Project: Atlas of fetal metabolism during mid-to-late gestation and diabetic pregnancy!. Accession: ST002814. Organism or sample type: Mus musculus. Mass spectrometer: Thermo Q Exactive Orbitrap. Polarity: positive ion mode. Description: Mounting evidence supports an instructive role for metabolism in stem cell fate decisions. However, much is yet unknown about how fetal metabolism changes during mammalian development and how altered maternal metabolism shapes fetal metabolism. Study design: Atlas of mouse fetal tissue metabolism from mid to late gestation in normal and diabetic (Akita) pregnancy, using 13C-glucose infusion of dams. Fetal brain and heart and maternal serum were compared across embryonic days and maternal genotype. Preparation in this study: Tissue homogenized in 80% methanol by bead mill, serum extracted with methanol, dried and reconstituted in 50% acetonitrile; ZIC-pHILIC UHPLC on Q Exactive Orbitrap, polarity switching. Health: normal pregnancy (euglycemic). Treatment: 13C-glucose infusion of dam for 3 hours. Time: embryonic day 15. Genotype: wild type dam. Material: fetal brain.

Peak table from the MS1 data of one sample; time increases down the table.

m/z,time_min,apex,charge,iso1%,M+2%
327.1541,3.92,1.7e4,-,-,-
229.1986,3.92,1.4e4,-,-,-
421.1362,3.92,1.4e4,-,-,-
229.1539,3.97,1.5e5,1,12,-
212.0600,3.97,1.5e5,-,-,-
212.1294,3.97,1.3e5,-,-,-
188.0676,3.97,9.8e4,-,-,-
213.0937,3.97,7.8e4,-,-,-
118.0651,3.97,6.1e4,-,-,-
326.1447,3.97,5.2e4,-,-,-
114.0803,3.97,5.1e4,-,-,-
207.1126,3.97,4.4e4,-,-,-
152.0564,3.97,3.7e4,-,-,-
333.1102,3.97,3.6e4,-,-,-
212.1081,3.97,3.6e4,-,-,-
355.0922,3.97,3.3e4,-,-,-
212.0537,3.97,3.3e4,-,-,-
244.0627,3.97,3.3e4,-,-,-
410.1731,3.97,3.1e4,-,-,-
246.1441,3.97,2.3e4,-,-,-
302.3043,3.97,1.9e4,-,-,-
297.1439,3.97,1.7e4,-,-,-
415.1288,3.97,1.6e4,-,-,-
262.1923,3.97,1.6e4,-,-,-
129.0657,3.97,1.5e4,-,-,-
113.0598,3.97,1.3e4,-,-,-
217.1793,3.97,1.2e4,-,-,-
231.1234,3.97,1.1e4,-,-,-
166.0801,4.03,2.0e5,-,-,-
166.0930,4.03,1.6e5,-,-,-
404.2166,4.03,1.6e5,1,27,-
228.2315,4.03,1.5e5,1,14,-
212.0138,4.03,1.4e5,-,-,-
167.0832,4.03,1.3e5,-,-,-
212.0839,4.03,1.2e5,-,-,-
103.0545,4.03,1.0e5,1,15,-
149.0594,4.03,8.9e4,-,-,-
181.0523,4.03,7.3e4,-,-,-
190.0859,4.03,6.0e4,-,-,-
174.0756,4.03,5.2e4,-,-,-
131.0490,4.03,4.9e4,-,-,-
120.0455,4.03,4.7e4,-,-,-
336.1908,4.03,4.4e4,-,-,-
472.1799,4.03,4.1e4,-,-,-
107.0492,4.03,2.9e4,-,-,-
77.0384,4.03,2.7e4,-,-,-
548.2947,4.03,2.6e4,-,-,-
352.1225,4.03,2.6e4,-,-,-
212.0779,4.03,2.6e4,-,-,-
91.0539,4.03,2.6e4,-,-,-
383.1800,4.03,2.3e4,-,-,-
365.2057,4.03,2.1e4,-,-,-
269.1487,4.03,1.9e4,-,-,-
517.2005,4.03,1.9e4,-,-,-
116.0617,4.03,1.8e4,-,-,-
254.1225,4.03,1.8e4,-,-,-
624.2088,4.03,1.7e4,-,-,-
478.2528,4.03,1.7e4,-,-,-
278.1862,4.03,1.7e4,-,-,-
121.0778,4.03,1.6e4,-,-,-
114.0993,4.08,4.1e4,-,-,-
114.0348,4.08,3.6e4,-,-,-
120.0468,4.08,2.4e4,-,-,-
454.1180,4.08,2.4e4,-,-,-
248.0634,4.08,2.3e4,-,-,-
437.1677,4.08,2.1e4,-,-,-
414.1257,4.08,2.0e4,-,-,-
456.0642,4.08,1.7e4,-,-,-
208.1173,4.08,1.4e4,-,-,-
212.1770,4.13,1.5e5,-,-,-
245.0760,4.13,1.4e5,1,16,-
478.1450,4.13,1.4e5,1,20,-
212.0861,4.13,1.0e5,-,-,-
184.1174,4.13,8.5e4,-,-,-
267.0577,4.13,4.2e4,-,-,-
166.0764,4.13,3.9e4,-,-,-
120.0944,4.13,3.8e4,-,-,-
269.0734,4.13,3.1e4,-,-,-
330.0585,4.13,2.7e4,-,-,-
247.0916,4.13,2.6e4,-,-,-
150.0758,4.13,2.5e4,-,-,-
164.0370,4.13,2.3e4,-,-,-
138.0546,4.13,2.0e4,-,-,-
280.1615,4.13,1.2e4,-,-,-
318.1537,4.13,1.1e4,-,-,-
113.0346,4.18,1.2e5,-,-,-
158.0808,4.18,9.7e4,-,-,-
258.0802,4.18,5.7e4,-,-,-
382.1991,4.18,5.7e4,-,-,-
166.0964,4.18,5.5e4,-,-,-
227.1382,4.18,5.4e4,-,-,-
252.1242,4.18,5.2e4,-,-,-
242.1571,4.18,5.0e4,-,-,-
139.0976,4.18,3.3e4,-,-,-
302.1584,4.18,3.2e4,-,-,-
166.0998,4.18,3.0e4,-,-,-
167.0367,4.18,2.0e4,-,-,-
171.0881,4.18,1.6e4,-,-,-
164.0737,4.18,1.6e4,-,-,-
119.0702,4.23,8.1e4,-,-,-
159.0622,4.23,3.2e4,-,-,-
289.0397,4.23,2.9e4,-,-,-
101.0599,4.23,2.7e4,-,-,-
329.0831,4.23,2.3e4,-,-,-
255.1335,4.23,2.1e4,-,-,-
168.1225,4.23,1.7e4,-,-,-
137.0399,4.28,1.1e5,-,-,-
148.0964,4.28,8.2e4,-,-,-
250.1038,4.28,8.2e4,-,-,-
176.0913,4.28,6.3e4,-,-,-
362.1192,4.28,3.4e4,-,-,-
254.1394,4.28,2.9e4,-,-,-
200.1276,4.28,2.5e4,-,-,-
182.1031,4.28,1.9e4,-,-,-
104.0822,4.28,1.4e4,-,-,-
212.1264,4.34,1.3e5,-,-,-
267.1330,4.34,6.0e4,-,-,-
137.0385,4.34,4.6e4,-,-,-
231.1071,4.34,4.5e4,-,-,-
601.3321,4.34,3.9e4,-,-,-
137.0560,4.34,2.8e4,-,-,-
194.0477,4.34,2.6e4,-,-,-
184.0583,4.34,1.6e4,-,-,-
138.0426,4.39,2.0e5,-,-,-
200.2369,4.39,1.3e5,1,15,-
307.1502,4.39,1.1e5,1,16,-
273.0833,4.39,1.1e5,-,-,-
154.0720,4.39,6.5e4,-,-,-
268.1741,4.39,6.0e4,-,-,-
105.0741,4.39,6.0e4,-,-,-
132.0892,4.39,5.2e4,-,-,-
233.1125,4.39,4.5e4,-,-,-
144.1470,4.39,4.0e4,-,-,-
364.1349,4.39,3.8e4,-,-,-
232.1285,4.39,3.7e4,-,-,-
129.1022,4.39,3.7e4,-,-,-
144.1204,4.39,3.6e4,-,-,-
324.1277,4.39,3.1e4,-,-,-
298.1849,4.39,2.7e4,-,-,-
144.0808,4.39,2.6e4,-,-,-
221.0913,4.39,2.1e4,-,-,-
146.1648,4.39,1.9e4,-,-,-
178.0856,4.39,1.5e4,-,-,-
222.1069,4.45,1.7e5,1,21,18
220.1002,4.45,1.3e5,-,-,-
186.0868,4.45,1.3e5,-,-,-
212.1117,4.45,1.2e5,-,-,-
221.1035,4.45,1.1e5,-,-,-
137.0291,4.45,1.1e5,-,-,-
198.0869,4.45,8.3e4,-,-,-
137.0260,4.45,5.0e4,-,-,-
269.1363,4.45,4.7e4,-,-,-
168.0763,4.45,4.5e4,-,-,-
137.0337,4.45,3.9e4,-,-,-
326.1800,4.45,3.6e4,-,-,-
161.0917,4.45,3.5e4,-,-,-
193.1331,4.45,3.2e4,-,-,-
353.2010,4.45,3.1e4,-,-,-
352.1972,4.45,2.4e4,-,-,-
137.0229,4.45,2.2e4,-,-,-
175.9982,4.45,2.1e4,-,-,-
119.0352,4.45,1.9e4,-,-,-
345.1294,4.50,1.6e5,1,25,-
192.0649,4.50,1.3e5,-,-,-
132.0827,4.50,9.7e4,1,16,-
165.0858,4.50,8.5e4,-,-,-
137.0511,4.50,8.2e4,-,-,-
132.0804,4.50,8.0e4,-,-,-
132.0939,4.50,7.8e4,-,-,-
420.1780,4.50,4.8e4,-,-,-
197.1126,4.50,3.7e4,-,-,-
136.0753,4.50,3.7e4,-,-,-
144.0557,4.50,3.2e4,-,-,-
350.1431,4.50,2.8e4,-,-,-
200.0539,4.50,2.8e4,-,-,-
307.0924,4.50,2.8e4,-,-,-
253.1285,4.50,2.1e4,-,-,-
306.1799,4.50,1.5e4,-,-,-
169.1331,4.50,1.5e4,-,-,-
132.0971,4.55,2.1e5,-,-,-
204.1104,4.55,2.1e5,1,23,13
132.1078,4.55,1.4e5,-,-,-
231.0734,4.55,1.3e5,-,-,-
241.0787,4.55,1.1e5,-,-,-
76.0762,4.55,1.1e5,-,-,-
206.0517,4.55,1.0e5,-,-,-
204.1073,4.55,9.7e4,-,-,-
350.1907,4.55,7.2e4,-,-,-
300.1200,4.55,5.1e4,-,-,-
173.1280,4.55,4.9e4,-,-,-
311.0390,4.55,3.8e4,-,-,-
263.1674,4.55,3.7e4,-,-,-
242.0822,4.55,3.7e4,-,-,-
210.0785,4.55,2.8e4,-,-,-
243.0855,4.55,2.8e4,-,-,-
444.2685,4.55,2.3e4,-,-,-
377.1165,4.55,1.9e4,-,-,-
133.0792,4.55,1.8e4,-,-,-
170.1172,4.55,1.4e4,-,-,-
370.2324,4.61,2.1e5,1,19,-
